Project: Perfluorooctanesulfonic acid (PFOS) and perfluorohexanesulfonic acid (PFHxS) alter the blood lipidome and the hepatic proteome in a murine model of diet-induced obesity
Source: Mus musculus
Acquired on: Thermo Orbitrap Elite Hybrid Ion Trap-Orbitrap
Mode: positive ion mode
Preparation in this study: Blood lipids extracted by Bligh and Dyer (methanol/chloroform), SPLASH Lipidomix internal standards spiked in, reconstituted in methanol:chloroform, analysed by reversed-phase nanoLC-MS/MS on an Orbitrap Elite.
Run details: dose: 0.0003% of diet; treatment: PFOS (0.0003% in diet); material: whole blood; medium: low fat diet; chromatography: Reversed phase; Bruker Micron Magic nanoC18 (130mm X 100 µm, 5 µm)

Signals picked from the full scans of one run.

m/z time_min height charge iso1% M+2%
376.260 0.23 4.4e3 - - -
611.355 0.30 1.1e4 - - -
615.182 0.30 9.3e3 - - -
381.152 0.38 1.1e4 - - -
399.163 0.38 1.0e4 - - -
387.199 0.45 1.4e4 - - -
382.283 0.45 1.2e4 - - -
391.194 0.45 9.6e3 - - -
409.184 0.45 8.7e3 - - -
415.305 0.52 1.3e4 - - -
393.243 0.52 1.3e4 - - -
399.290 0.52 1.2e4 - - -
421.328 0.52 1.0e4 - - -
361.162 0.52 1.0e4 - - -
570.316 0.52 9.7e3 - - -
397.042 0.52 9.1e3 - - -
409.239 0.52 6.9e3 - - -
435.221 0.52 6.8e3 - - -
360.883 2.64 3.5e3 - - -
430.979 2.71 2.4e3 - - -
391.016 2.78 9.3e3 - - -
425.287 2.78 7.4e3 1 21 -
363.162 2.78 6.6e3 - - -
376.945 2.78 5.6e3 - - -
357.013 2.78 4.8e3 - - -
362.930 2.78 4.5e3 - - -
372.973 2.78 3.9e3 - - -
453.053 2.78 3.2e3 - - -
396.934 2.78 2.9e3 - - -
369.106 2.78 2.5e3 - - -
421.329 2.78 2.3e3 - - -
366.924 2.78 2.1e3 - - -
359.240 2.78 2.0e3 - - -
382.904 2.78 1.9e3 - - -
350.987 2.78 1.6e3 - - -
486.968 2.78 1.2e3 - - -
358.989 2.85 3.9e3 - - -
380.969 2.85 2.9e3 - - -
368.888 2.85 2.8e3 - - -
452.870 2.85 2.8e3 - - -
357.203 2.85 2.5e3 - - -
428.855 2.85 2.3e3 - - -
442.301 2.85 2.2e3 - - -
362.024 2.85 2.1e3 - - -
469.328 2.85 2.1e3 - - -
428.931 2.85 1.9e3 - - -
442.871 2.85 1.7e3 - - -
451.037 2.85 1.7e3 - - -
350.864 2.85 1.6e3 - - -
354.873 2.85 1.4e3 - - -
520.847 2.85 1.3e3 - - -
447.344 2.85 1.2e3 - - -
509.043 2.85 1.1e3 - - -
542.120 2.91 4.8e3 - - -
543.117 2.91 3.4e3 - - -
527.069 2.91 3.4e3 - - -
454.940 2.91 1.8e3 - - -
506.832 2.91 1.7e3 - - -
414.840 2.91 1.6e3 - - -
431.092 2.94 4.8e3 - - -
438.974 2.94 1.9e3 - - -
704.210 2.94 1.6e3 - - -
504.869 2.94 1.3e3 - - -
492.817 2.94 1.2e3 - - -
424.995 2.94 1.2e3 - - -
858.183 2.94 1.1e3 - - -
691.137 2.94 9.9e2 - - -
783.186 2.94 9.1e2 - - -
394.904 2.94 8.5e2 - - -
1220.344 3.00 1.4e4 - - -
998.288 3.00 1.2e4 1 95 79
1295.363 3.00 9.1e3 1 101 71
855.206 3.00 8.6e3 1 72 -
1077.262 3.00 7.3e3 1 95 91
1077.303 3.00 4.9e3 1 34 -
584.127 3.00 4.4e3 2 92 -
430.913 3.00 3.8e3 - - -
621.136 3.00 3.7e3 - - -
1226.300 3.00 3.6e3 1 88 63
1004.243 3.00 3.3e3 1 64 37
1151.280 3.00 3.1e3 1 105 103
927.268 3.00 2.8e3 - - -
837.217 3.00 2.6e3 - - -
839.175 3.00 2.4e3 - - -
1225.300 3.00 2.4e3 - - -
911.236 3.00 2.4e3 - - -
658.146 3.00 2.2e3 2 106 -
424.897 3.00 2.1e3 - - -
1081.260 3.00 2.1e3 1 43 -
1056.272 3.00 2.0e3 - - -
623.135 3.00 2.0e3 - - -
516.945 3.00 1.7e3 - - -
549.116 3.00 1.7e3 - - -
930.226 3.00 1.7e3 - - -
913.193 3.00 1.6e3 - - -
536.910 3.00 1.6e3 - - -
914.194 3.00 1.6e3 - - -
799.182 3.00 1.4e3 - - -
696.846 3.00 1.3e3 - - -
511.107 3.00 1.3e3 - - -
